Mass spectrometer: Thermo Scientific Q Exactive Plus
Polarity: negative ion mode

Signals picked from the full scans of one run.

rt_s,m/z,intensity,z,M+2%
1056,101.9808,1.5e5,-,-
1058,84.0090,7.4e5,-,-
1059,106.0410,6.5e5,-,-
1059,116.9284,2.4e5,-,-
1061,151.9964,2.9e5,-,-
1061,113.9261,1.2e5,-,-
1061,84.0090,8.5e5,-,-
1061,99.9258,2.0e5,-,-
1062,151.9965,2.9e5,-,-
1062,145.0519,2.0e5,-,-
1062,131.0363,1.9e5,-,-
1062,107.0444,1.5e5,-,-
1062,90.0097,1.4e5,-,-
1062,107.0363,1.3e5,-,-
1062,83.0251,1.1e5,-,-
1062,130.0410,1.0e5,-,-
1062,116.0254,9.5e4,-,-
1064,298.0057,3.8e5,-,-
1064,405.0040,2.0e5,-,-
1064,84.0091,9.3e5,-,-
1064,84.9907,8.1e5,-,-
1064,196.0364,1.4e5,-,-
1065,151.9965,3.1e5,-,-
1068,116.9285,2.7e5,-,-
1071,84.0090,9.6e5,-,-
1071,151.9965,3.2e5,-,-
1071,169.0255,2.7e5,-,-
1072,84.0091,9.7e5,1,-
1072,106.0410,3.8e5,-,-
1072,113.9262,1.2e5,-,-
1072,191.9891,8.7e4,-,-
1074,90.0097,1.8e5,-,-
1074,131.0362,1.2e5,-,-
1074,116.0253,1.0e5,-,-
1078,142.9676,2.0e5,-,-
1078,145.9835,1.2e5,-,-
1078,90.0097,1.1e5,-,-
1078,145.0515,8.5e4,-,-
1079,84.9907,9.6e5,1,-
1079,173.9784,3.5e5,1,-
1079,365.9931,2.5e5,1,-
1079,212.9894,1.4e5,-,-
1079,326.9822,3.6e5,-,-
1079,258.9948,2.5e5,1,-
1079,394.9694,2.4e5,1,-
1079,433.9804,1.5e5,1,-
1079,462.9569,1.4e5,-,-
1079,241.9659,1.3e5,-,-
1079,530.9444,9.9e4,-,-
1079,501.9680,9.2e4,1,-
1080,84.9907,9.9e5,1,-
1080,219.9839,3.8e5,-,-
1081,141.9237,1.1e6,-,-
1081,101.9807,8.4e5,-,-
1081,102.9320,7.3e5,-,-
1081,113.9261,7.2e5,-,-
1081,142.9289,6.5e5,-,-
1081,229.9009,6.1e5,-,-
1081,312.8361,5.8e5,-,-
1081,93.0093,5.5e5,-,-
1081,139.9445,5.4e5,-,-
1081,135.9709,5.3e5,-,-
1081,98.9490,4.8e5,-,-
1081,117.9191,3.5e5,-,-
1081,109.9339,3.1e5,-,-
1081,125.9289,2.9e5,-,-
1081,248.9732,2.7e5,-,-
1081,251.9218,2.6e5,-,-
1081,132.9231,2.4e5,-,-
1081,118.0046,2.3e5,-,-
1081,184.9343,2.1e5,-,-
1081,200.8588,2.1e5,-,-
1081,372.9489,2.1e5,-,-
1081,121.0043,2.1e5,-,-
1081,304.9615,1.7e5,-,-
1081,212.9371,1.4e5,-,-
1081,275.9848,1.2e5,-,-
1081,181.9400,1.1e5,-,-
1081,343.9722,1.0e5,-,-
1081,97.9313,8.8e4,-,-
1082,135.8948,6.0e5,-,-
1082,152.9781,5.5e5,-,-
1082,168.9867,5.2e5,-,-
1082,212.9110,3.6e5,-,-
1082,225.0130,3.1e5,-,-
1082,280.8983,3.0e5,-,-
1082,265.9508,2.4e5,-,-
1082,137.8918,1.8e5,-,-
1082,110.9757,1.5e5,-,-
1082,199.0071,1.4e5,-,-
1082,124.9968,1.4e5,-,-
1082,550.2831,1.2e5,-,-
1082,231.9435,1.2e5,-,-
1082,236.9741,1.2e5,-,-
1082,552.3003,1.0e5,-,-
1082,339.2000,1.1e6,1,-
1082,119.9470,1.0e6,-,-
1082,293.1794,9.2e5,1,-
1082,311.1689,6.9e5,1,-
1082,479.3200,5.0e5,1,-
